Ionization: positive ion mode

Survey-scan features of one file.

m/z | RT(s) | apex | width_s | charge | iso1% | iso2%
285.169 | 117 | 1.4e4 | 2 | 2 | 36 | -
304.160 | 117 | 5.5e3 | 2 | - | - | -
448.087 | 117 | 3.6e3 | 2 | - | - | -
381.721 | 117 | 3.3e3 | 1 | 2 | 67 | -
480.254 | 117 | 8.4e3 | 2 | - | - | -
364.705 | 117 | 7.6e3 | 2 | 1 | 16 | -
401.214 | 117 | 5.8e3 | 2 | - | - | -
499.115 | 117 | 4.4e3 | 1 | - | - | -
386.689 | 117 | 4.4e3 | 2 | 1 | 40 | -
587.265 | 117 | 4.0e3 | 2 | - | - | -
313.111 | 117 | 3.2e3 | 2 | - | - | -
240.102 | 118 | 1.8e4 | 2 | - | - | -
398.177 | 118 | 8.2e3 | 2 | 2 | 39 | -
412.696 | 118 | 7.4e3 | 1 | - | - | -
412.249 | 118 | 6.4e3 | 2 | - | - | -
387.187 | 118 | 5.5e3 | 2 | 2 | 32 | -
262.083 | 118 | 5.3e3 | 2 | - | - | -
263.596 | 118 | 2.2e4 | 2 | 2 | 24 | -
489.235 | 118 | 1.9e4 | 2 | - | - | -
250.093 | 118 | 1.6e4 | 2 | - | - | -
342.165 | 118 | 1.2e4 | 2 | - | - | -
751.383 | 118 | 9.9e3 | 2 | 1 | 32 | -
295.165 | 118 | 7.2e3 | 2 | 2 | 35 | -
346.966 | 118 | 6.3e3 | 2 | 2 | 36 | -
454.192 | 118 | 5.6e3 | 2 | - | - | -
347.215 | 118 | 5.0e3 | 2 | - | - | -
447.552 | 118 | 3.7e3 | 3 | - | - | -
462.280 | 118 | 3.5e3 | 2 | - | - | -
359.192 | 118 | 3.4e3 | 2 | - | - | -
350.217 | 118 | 3.3e3 | 2 | - | - | -
367.455 | 118 | 3.2e3 | 2 | - | - | -
574.128 | 118 | 2.2e4 | 2 | - | - | -
306.542 | 118 | 8.6e3 | 2 | 2 | 31 | -
612.075 | 118 | 3.5e3 | 5 | - | - | -
315.547 | 118 | 3.5e3 | 2 | - | - | -
239.969 | 118 | 3.3e3 | 3 | - | - | -
459.556 | 118 | 3.2e3 | 2 | - | - | -
305.085 | 119 | 1.3e4 | 2 | 1 | 12 | -
328.695 | 119 | 1.1e4 | 2 | 2 | 45 | -
589.778 | 119 | 6.8e3 | 2 | 2 | 60 | -
352.191 | 119 | 5.6e3 | 2 | 2 | 43 | -
515.318 | 119 | 4.8e3 | 3 | - | - | -
430.204 | 119 | 1.1e4 | 2 | 2 | 39 | -
285.134 | 119 | 8.8e3 | 2 | - | - | -
427.197 | 119 | 7.6e3 | 1 | - | - | -
419.213 | 119 | 6.9e3 | 2 | 2 | 43 | -
350.703 | 119 | 6.7e3 | 2 | 2 | 42 | -
465.705 | 119 | 5.5e3 | 2 | 2 | 43 | -
371.538 | 119 | 5.5e3 | 3 | 3 | 66 | -
337.810 | 119 | 4.8e3 | 2 | - | - | -
443.723 | 119 | 4.0e3 | 1 | - | - | -
578.790 | 119 | 3.6e3 | 3 | 2 | 65 | -
393.727 | 119 | 3.5e3 | 3 | 2 | 66 | -
187.056 | 119 | 3.2e3 | 24 | - | - | -
509.222 | 119 | 2.2e4 | 2 | 2 | 43 | -
487.240 | 119 | 1.4e4 | 2 | 2 | 49 | -
498.228 | 119 | 1.0e4 | 2 | 2 | 49 | -
236.073 | 119 | 6.8e3 | 4 | - | - | -
520.211 | 119 | 4.5e3 | 2 | 2 | 45 | -
506.211 | 119 | 4.2e3 | 2 | - | - | -
239.966 | 119 | 3.8e3 | 5 | - | - | -
265.080 | 119 | 3.4e3 | 3 | - | - | -
574.587 | 120 | 7.7e3 | 2 | 3 | 87 | -
257.975 | 120 | 4.6e3 | 4 | - | - | -
370.204 | 120 | 9.7e3 | 2 | 3 | 52 | -
202.014 | 120 | 4.2e3 | 116 | - | - | -
368.145 | 120 | 3.4e3 | 2 | - | - | -
546.805 | 120 | 2.1e4 | 2 | 2 | 59 | -
377.523 | 120 | 9.5e3 | 2 | 3 | 68 | -
601.766 | 120 | 4.9e3 | 2 | - | - | -
403.883 | 120 | 4.3e3 | 2 | 3 | 81 | -
357.213 | 120 | 3.4e3 | 3 | - | - | -
567.283 | 120 | 3.4e3 | 2 | - | - | -
254.804 | 121 | 4.8e3 | 2 | - | - | -
400.672 | 121 | 4.5e3 | 2 | 2 | 39 | -
565.775 | 121 | 4.0e3 | 2 | - | - | -
252.636 | 121 | 3.9e3 | 2 | - | - | -
706.367 | 121 | 3.9e3 | 2 | - | - | -
586.313 | 121 | 3.7e3 | 3 | - | - | -
303.169 | 121 | 3.5e3 | 2 | - | - | -
429.712 | 121 | 3.3e3 | 2 | - | - | -
198.941 | 121 | 1.5e4 | 1 | - | - | -
273.955 | 121 | 1.1e4 | 24 | - | - | -
416.215 | 121 | 1.1e4 | 2 | - | - | -
231.909 | 121 | 9.7e3 | 16 | - | - | -
88.021 | 121 | 9.7e3 | 2 | - | - | -
77.039 | 121 | 9.4e3 | 2 | - | - | -
151.035 | 121 | 8.4e3 | 82 | - | - | -
299.044 | 121 | 8.1e3 | 3 | - | - | -
337.200 | 121 | 6.6e3 | 4 | - | - | -
101.950 | 121 | 5.5e3 | 8 | - | - | -
146.029 | 121 | 3.6e3 | 5 | - | - | -
229.142 | 121 | 3.6e3 | 2 | - | - | -
216.951 | 121 | 3.4e3 | 2 | - | - | -
374.878 | 121 | 7.2e3 | 2 | 3 | 68 | -
371.237 | 121 | 6.2e3 | 3 | - | - | -
326.147 | 122 | 5.2e3 | 2 | - | - | -
329.673 | 122 | 5.0e3 | 2 | - | - | -
315.683 | 122 | 4.3e3 | 3 | - | - | -
357.710 | 122 | 3.6e3 | 3 | 2 | 50 | -
389.239 | 122 | 3.4e3 | 3 | - | - | -
470.704 | 122 | 3.3e3 | 2 | - | - | -
182.985 | 122 | 3.2e3 | 46 | - | - | -
394.218 | 122 | 9.0e3 | 2 | - | - | -
370.728 | 122 | 7.9e3 | 2 | - | - | -
348.101 | 122 | 6.9e3 | 2 | - | - | -
257.979 | 122 | 5.6e3 | 9 | - | - | -
315.188 | 122 | 4.5e3 | 3 | - | - | -
259.153 | 122 | 3.3e3 | 2 | - | - | -
255.598 | 123 | 4.8e3 | 3 | - | - | -
297.157 | 123 | 4.2e3 | 2 | - | - | -
578.645 | 123 | 3.6e3 | 3 | 3 | 86 | -
247.128 | 123 | 1.8e4 | 2 | - | - | -
201.124 | 123 | 6.3e3 | 2 | - | - | -
372.688 | 123 | 4.9e3 | 1 | 2 | 43 | -
70.013 | 123 | 4.5e3 | 80 | - | - | -
203.034 | 123 | 4.3e3 | 25 | - | - | -
496.578 | 123 | 4.2e3 | 2 | 3 | 74 | -
376.170 | 123 | 4.1e3 | 1 | - | - | -
126.991 | 123 | 3.9e3 | 9 | - | - | -
372.937 | 123 | 3.5e3 | 2 | - | - | -
390.833 | 123 | 3.2e3 | 2 | - | - | -
365.241 | 124 | 5.7e3 | 2 | - | - | -
239.966 | 124 | 4.9e3 | 8 | - | - | -
311.124 | 124 | 4.6e3 | 2 | - | - | -
495.261 | 124 | 6.9e3 | 2 | 2 | 49 | -
391.186 | 124 | 3.8e3 | 2 | - | - | -
295.128 | 124 | 1.0e4 | 2 | - | - | -
118.123 | 124 | 5.4e3 | 21 | - | - | -
318.166 | 125 | 1.3e4 | 2 | 1 | 9 | -
395.905 | 125 | 6.4e3 | 2 | 3 | 65 | -
154.991 | 125 | 6.0e3 | 133 | - | - | -
539.798 | 125 | 5.0e3 | 2 | 2 | 56 | -
635.326 | 125 | 4.9e3 | 2 | - | - | -
218.977 | 125 | 4.2e3 | 11 | - | - | -
318.672 | 125 | 3.9e3 | 2 | - | - | -
340.146 | 125 | 3.6e3 | 2 | - | - | -
679.287 | 125 | 4.0e3 | 2 | - | - | -
279.092 | 125 | 6.8e3 | 9 | - | - | -
272.933 | 125 | 5.4e3 | 11 | - | - | -
441.200 | 126 | 3.3e3 | 2 | 2 | 53 | -
403.714 | 126 | 3.3e3 | 2 | 2 | 54 | -
387.669 | 126 | 4.0e3 | 1 | - | - | -
683.758 | 126 | 8.0e3 | 2 | 2 | 62 | -
221.656 | 126 | 7.2e3 | 2 | 2 | 24 | -
433.224 | 126 | 5.2e3 | 3 | 2 | 51 | -
320.855 | 126 | 4.9e3 | 3 | 3 | 58 | -
550.260 | 126 | 4.6e3 | 3 | - | - | -
422.243 | 126 | 4.0e3 | 3 | - | - | -
343.232 | 126 | 3.4e3 | 2 | - | - | -
279.168 | 127 | 2.1e4 | 2 | 2 | 33 | -
181.072 | 127 | 1.1e4 | 2 | - | - | -
242.100 | 127 | 7.9e3 | 2 | - | - | -
150.050 | 127 | 3.7e3 | 2 | - | - | -
439.185 | 127 | 3.7e3 | 3 | - | - | -
195.123 | 127 | 8.0e3 | 2 | - | - | -
348.173 | 127 | 4.8e3 | 3 | - | - | -
376.174 | 127 | 3.9e3 | 2 | - | - | -
138.542 | 127 | 3.3e3 | 2 | - | - | -
560.497 | 127 | 4.2e3 | 2 | - | - | -
449.206 | 127 | 4.1e3 | 2 | - | - | -
439.995 | 127 | 3.2e3 | 2 | - | - | -
560.290 | 127 | 3.2e3 | 2 | - | - | -
231.141 | 127 | 8.4e3 | 3 | - | - | -
352.149 | 127 | 4.8e3 | 2 | - | - | -
719.275 | 127 | 3.4e3 | 2 | - | - | -
367.709 | 128 | 4.9e3 | 2 | 2 | 49 | -
377.689 | 128 | 3.2e3 | 2 | - | - | -
272.936 | 128 | 5.4e3 | 2 | - | - | -
367.702 | 128 | 4.2e3 | 2 | - | - | -
334.112 | 128 | 4.0e3 | 2 | - | - | -
488.281 | 128 | 3.7e3 | 3 | - | - | -
367.956 | 128 | 3.6e3 | 2 | - | - | -
300.689 | 128 | 1.3e4 | 2 | 2 | 39 | -
430.264 | 128 | 6.5e3 | 3 | - | - | -
327.166 | 128 | 5.3e3 | 2 | - | - | -
406.201 | 129 | 2.0e4 | 2 | 2 | 38 | -
424.193 | 129 | 1.6e4 | 2 | 2 | 44 | -
402.213 | 129 | 6.1e3 | 3 | 2 | 47 | -
409.174 | 129 | 4.6e3 | 2 | - | - | -
143.118 | 129 | 3.9e3 | 3 | - | - | -
171.112 | 129 | 3.9e3 | 2 | - | - | -
331.195 | 129 | 3.4e3 | 3 | - | - | -
201.124 | 129 | 1.4e4 | 3 | 1 | 10 | -
258.182 | 129 | 1.2e4 | 2 | - | - | -
345.250 | 129 | 1.2e4 | 2 | 1 | 17 | -
495.057 | 129 | 9.8e3 | 2 | - | - | -
461.251 | 129 | 9.4e3 | 2 | - | - | -
229.121 | 129 | 9.4e3 | 3 | - | - | -
494.856 | 129 | 7.6e3 | 2 | - | - | -
515.353 | 129 | 7.2e3 | 2 | 1 | 25 | -
495.257 | 129 | 6.7e3 | 2 | - | - | -
618.566 | 129 | 6.6e3 | 2 | - | - | -
425.681 | 129 | 6.6e3 | 2 | - | - | -
803.411 | 129 | 6.5e3 | 2 | 1 | 38 | -
425.178 | 129 | 6.4e3 | 2 | - | - | -
283.785 | 129 | 6.1e3 | 2 | - | - | -
413.203 | 129 | 5.8e3 | 2 | 2 | 48 | -
618.314 | 129 | 5.0e3 | 2 | 2 | 78 | -
456.244 | 129 | 4.0e3 | 3 | - | - | -
476.232 | 129 | 3.8e3 | 3 | - | - | -
229.118 | 129 | 8.9e3 | 2 | - | - | -
218.974 | 129 | 3.9e3 | 3 | - | - | -
397.199 | 129 | 3.3e3 | 3 | - | - | -
416.288 | 130 | 8.0e3 | 2 | - | - | -
272.933 | 130 | 5.8e3 | 6 | - | - | -
236.070 | 130 | 5.1e3 | 5 | - | - | -
472.246 | 130 | 5.1e3 | 2 | - | - | -
595.301 | 130 | 3.3e3 | 2 | 2 | 78 | -
635.802 | 130 | 8.5e3 | 2 | 2 | 65 | -
260.199 | 130 | 8.5e3 | 2 | - | - | -
263.154 | 130 | 6.4e3 | 4 | 2 | 30 | -
624.813 | 130 | 4.7e3 | 2 | - | - | -
126.990 | 130 | 4.0e3 | 10 | - | - | -
472.047 | 130 | 3.5e3 | 2 | - | - | -
129.102 | 130 | 3.4e3 | 3 | - | - | -
431.532 | 130 | 7.6e3 | 3 | 3 | 67 | -
257.979 | 130 | 5.5e3 | 6 | - | - | -
453.194 | 130 | 5.3e3 | 2 | - | - | -
333.212 | 130 | 3.8e3 | 2 | - | - | -
128.019 | 131 | 1.2e4 | 117 | - | - | -
390.202 | 131 | 7.3e3 | 2 | 3 | 57 | -
243.130 | 131 | 5.9e3 | 3 | - | - | -
267.169 | 131 | 5.4e3 | 2 | - | - | -
329.200 | 131 | 4.6e3 | 2 | 2 | 42 | -
314.194 | 131 | 3.7e3 | 3 | 2 | 45 | -
139.988 | 131 | 4.6e3 | 45 | - | - | -
500.260 | 131 | 3.6e3 | 2 | - | - | -
557.340 | 131 | 3.2e3 | 2 | 1 | 33 | -
489.267 | 131 | 1.3e4 | 2 | 2 | 48 | -
612.819 | 131 | 1.2e4 | 2 | 2 | 55 | -
302.414 | 131 | 1.0e4 | 2 | 2 | 32 | -
421.531 | 131 | 9.3e3 | 2 | 3 | 59 | -
490.784 | 131 | 7.9e3 | 2 | 2 | 54 | -
519.233 | 131 | 6.9e3 | 2 | 2 | 40 | -
302.662 | 131 | 6.2e3 | 2 | - | - | -
508.241 | 131 | 6.0e3 | 2 | 2 | 47 | -
306.916 | 131 | 5.5e3 | 2 | - | - | -
316.404 | 131 | 5.2e3 | 2 | - | - | -
176.554 | 131 | 4.6e3 | 262 | - | - | -
307.166 | 131 | 4.4e3 | 2 | - | - | -
550.728 | 131 | 3.9e3 | 2 | - | - | -
349.145 | 131 | 3.6e3 | 2 | - | - | -
480.759 | 131 | 3.4e3 | 3 | - | - | -
345.198 | 132 | 5.9e3 | 2 | 2 | 38 | -
272.936 | 132 | 5.3e3 | 3 | - | - | -
284.168 | 132 | 3.7e3 | 2 | - | - | -
410.722 | 132 | 3.4e3 | 2 | - | - | -
355.670 | 132 | 3.3e3 | 2 | - | - | -
207.111 | 132 | 1.1e4 | 2 | - | - | -
543.621 | 132 | 6.7e3 | 2 | 3 | 89 | -
384.556 | 132 | 4.4e3 | 2 | - | - | -
343.127 | 132 | 3.4e3 | 2 | - | - | -
436.228 | 132 | 3.3e3 | 3 | - | - | -
407.968 | 132 | 3.3e3 | 3 | - | - | -
201.044 | 132 | 1.6e4 | 2 | - | - | -
98.537 | 132 | 7.8e3 | 2 | - | - | -
389.238 | 132 | 5.8e3 | 2 | - | - | -
89.530 | 132 | 5.6e3 | 1 | - | - | -
218.034 | 132 | 3.8e3 | 2 | - | - | -
107.541 | 132 | 3.6e3 | 2 | - | - | -
374.200 | 132 | 6.8e3 | 2 | - | - | -
361.168 | 132 | 4.2e3 | 2 | - | - | -
384.724 | 132 | 3.7e3 | 2 | 2 | 72 | -
374.450 | 132 | 3.7e3 | 2 | - | - | -
646.319 | 133 | 5.6e3 | 2 | - | - | -
477.219 | 133 | 3.4e3 | 3 | - | - | -
432.701 | 133 | 9.5e3 | 2 | 2 | 45 | -
403.560 | 133 | 9.3e3 | 2 | 3 | 70 | -
449.246 | 133 | 8.0e3 | 2 | 3 | 67 | -
433.562 | 133 | 5.7e3 | 2 | 3 | 65 | -
334.160 | 133 | 4.6e3 | 3 | - | - | -
373.216 | 133 | 3.5e3 | 5 | - | - | -
482.760 | 133 | 1.4e4 | 2 | 2 | 41 | -
228.103 | 133 | 1.2e4 | 2 | - | - | -
439.227 | 133 | 6.2e3 | 2 | - | - | -
297.172 | 133 | 4.7e3 | 2 | - | - | -
237.106 | 133 | 3.9e3 | 1 | - | - | -
417.455 | 133 | 3.9e3 | 3 | - | - | -
129.979 | 133 | 3.6e3 | 24 | - | - | -
173.080 | 133 | 3.3e3 | 2 | - | - | -
617.253 | 134 | 6.6e3 | 2 | 1 | 30 | -
236.073 | 134 | 5.2e3 | 17 | - | - | -
372.708 | 134 | 4.9e3 | 2 | - | - | -
460.238 | 134 | 4.5e3 | 5 | - | - | -
347.860 | 134 | 3.3e3 | 3 | - | - | -
554.635 | 134 | 8.1e3 | 2 | - | - | -
409.968 | 134 | 5.3e3 | 2 | - | - | -
384.185 | 134 | 3.9e3 | 3 | - | - | -
302.687 | 134 | 3.4e3 | 2 | - | - | -
554.971 | 134 | 3.2e3 | 2 | - | - | -
302.196 | 134 | 2.0e4 | 2 | 1 | 19 | -
485.359 | 134 | 1.4e4 | 2 | 1 | 25 | -
391.191 | 134 | 8.1e3 | 1 | - | - | -
394.718 | 134 | 7.6e3 | 2 | 2 | 34 | -
243.184 | 134 | 5.0e3 | 2 | - | - | -
409.719 | 134 | 4.9e3 | 3 | - | - | -
585.289 | 134 | 4.0e3 | 2 | - | - | -
236.999 | 134 | 3.9e3 | 45 | - | - | -
521.283 | 134 | 3.6e3 | 4 | - | - | -
427.214 | 135 | 4.8e3 | 3 | - | - | -
578.302 | 135 | 3.8e3 | 2 | - | - | -
424.699 | 135 | 4.1e3 | 2 | - | - | -
380.208 | 135 | 5.3e3 | 2 | - | - | -
424.226 | 135 | 3.5e3 | 2 | 3 | 72 | -
391.227 | 136 | 6.1e3 | 2 | 3 | 57 | -
177.954 | 136 | 5.6e3 | 16 | - | - | -
257.979 | 136 | 5.4e3 | 12 | - | - | -
378.733 | 136 | 4.2e3 | 2 | - | - | -
218.977 | 136 | 3.9e3 | 12 | - | - | -
364.714 | 136 | 3.4e3 | 3 | - | - | -
229.155 | 136 | 1.4e4 | 3 | - | - | -
364.721 | 136 | 3.3e3 | 2 | - | - | -
449.728 | 136 | 8.2e3 | 3 | 2 | 54 | -
428.260 | 136 | 7.4e3 | 2 | - | - | -
460.720 | 136 | 7.1e3 | 2 | 2 | 49 | -
185.023 | 136 | 6.5e3 | 77 | - | - | -
214.637 | 136 | 4.3e3 | 2 | - | - | -
604.282 | 136 | 4.0e3 | 3 | - | - | -
438.737 | 136 | 3.5e3 | 2 | - | - | -
748.392 | 136 | 3.2e3 | 2 | - | - | -
462.217 | 137 | 7.2e3 | 3 | 3 | 47 | -
554.292 | 137 | 7.0e3 | 2 | 3 | 51 | -
397.202 | 137 | 4.8e3 | 2 | - | - | -
475.746 | 137 | 4.0e3 | 3 | 2 | 77 | -
467.242 | 137 | 3.5e3 | 3 | 3 | 76 | -
142.976 | 137 | 2.0e4 | 24 | - | - | -
383.563 | 137 | 1.0e4 | 2 | 3 | 60 | -
553.951 | 137 | 8.5e3 | 2 | - | - | -
218.151 | 137 | 5.7e3 | 42 | - | - | -
253.118 | 137 | 4.1e3 | 2 | - | - | -
582.751 | 137 | 3.6e3 | 2 | - | - | -
500.922 | 137 | 1.4e4 | 2 | 3 | 86 | -
397.704 | 137 | 4.1e3 | 2 | - | - | -
262.133 | 138 | 1.2e4 | 3 | - | - | -
560.772 | 138 | 7.2e3 | 2 | 2 | 62 | -
636.296 | 138 | 5.5e3 | 2 | 2 | 63 | -
385.430 | 138 | 4.3e3 | 2 | 2 | 35 | -
647.288 | 138 | 4.2e3 | 2 | - | - | -
377.968 | 138 | 3.7e3 | 2 | - | - | -
513.569 | 138 | 3.4e3 | 1 | - | - | -
239.149 | 138 | 1.4e4 | 3 | - | - | -
503.617 | 138 | 5.3e3 | 2 | 3 | 84 | -
277.103 | 138 | 5.2e3 | 2 | - | - | -
464.271 | 138 | 4.5e3 | 3 | - | - | -
320.080 | 138 | 3.9e3 | 3 | - | - | -
378.218 | 138 | 3.4e3 | 2 | - | - | -
544.058 | 138 | 1.1e4 | 2 | 2 | 37 | -
136.062 | 138 | 8.9e3 | 3 | - | - | -
382.209 | 138 | 6.2e3 | 2 | 2 | 44 | -
515.937 | 138 | 5.0e3 | 2 | - | - | -
441.233 | 138 | 3.6e3 | 2 | - | - | -
330.200 | 138 | 3.4e3 | 3 | - | - | -
581.351 | 138 | 3.2e3 | 2 | 3 | 83 | -
375.187 | 138 | 1.4e4 | 2 | 1 | 17 | -
571.058 | 138 | 9.9e3 | 2 | - | - | -
543.805 | 138 | 9.0e3 | 2 | - | - | -
570.806 | 138 | 7.0e3 | 2 | 2 | 110 | -
494.258 | 138 | 6.5e3 | 2 | - | - | -
279.092 | 138 | 6.5e3 | 5 | - | - | -
494.009 | 138 | 5.9e3 | 2 | 2 | 53 | -
724.735 | 138 | 5.2e3 | 2 | 3 | 136 | -
439.224 | 138 | 4.9e3 | 2 | 2 | 44 | -
477.254 | 138 | 3.7e3 | 3 | - | - | -
580.548 | 138 | 3.4e3 | 2 | - | - | -
408.737 | 138 | 3.3e3 | 2 | - | - | -
447.245 | 139 | 3.4e3 | 1 | - | - | -
760.746 | 139 | 3.2e3 | 2 | 3 | 140 | -
551.560 | 139 | 1.3e4 | 2 | - | - | -
551.310 | 139 | 1.1e4 | 2 | 2 | 68 | -
734.739 | 139 | 6.3e3 | 1 | 3 | 126 | -
561.046 | 139 | 4.3e3 | 2 | - | - | -
552.060 | 139 | 4.0e3 | 2 | - | - | -
591.348 | 139 | 3.2e3 | 1 | 3 | 92 | -
394.228 | 139 | 3.2e3 | 2 | 2 | 46 | -
589.299 | 139 | 7.5e3 | 2 | 2 | 59 | -
334.139 | 139 | 5.7e3 | 2 | - | - | -
351.200 | 139 | 5.4e3 | 2 | 2 | 44 | -
318.166 | 139 | 3.7e3 | 3 | - | - | -
276.181 | 140 | 1.3e4 | 2 | - | - | -
346.223 | 140 | 1.0e4 | 2 | - | - | -
348.175 | 140 | 5.2e3 | 3 | - | - | -
227.081 | 140 | 2.0e4 | 2 | - | - | -
329.194 | 140 | 7.2e3 | 2 | 3 | 62 | -
235.671 | 140 | 5.0e3 | 3 | - | - | -
369.214 | 140 | 3.9e3 | 2 | - | - | -
289.049 | 140 | 2.1e4 | 2 | - | - | -
142.065 | 140 | 1.7e4 | 2 | - | - | -
130.065 | 140 | 1.7e4 | 2 | - | - | -
586.295 | 140 | 9.6e3 | 3 | 2 | 46 | -
622.324 | 140 | 9.6e3 | 3 | - | - | -
243.044 | 140 | 9.1e3 | 2 | - | - | -
306.040 | 140 | 8.8e3 | 2 | - | - | -
160.077 | 140 | 8.1e3 | 2 | - | - | -
586.546 | 140 | 7.1e3 | 3 | - | - | -
590.659 | 140 | 6.4e3 | 1 | - | - | -
373.001 | 140 | 6.3e3 | 2 | - | - | -
447.133 | 140 | 6.2e3 | 1 | - | - | -
586.051 | 140 | 5.2e3 | 3 | - | - | -
443.244 | 140 | 5.1e3 | 3 | - | - | -
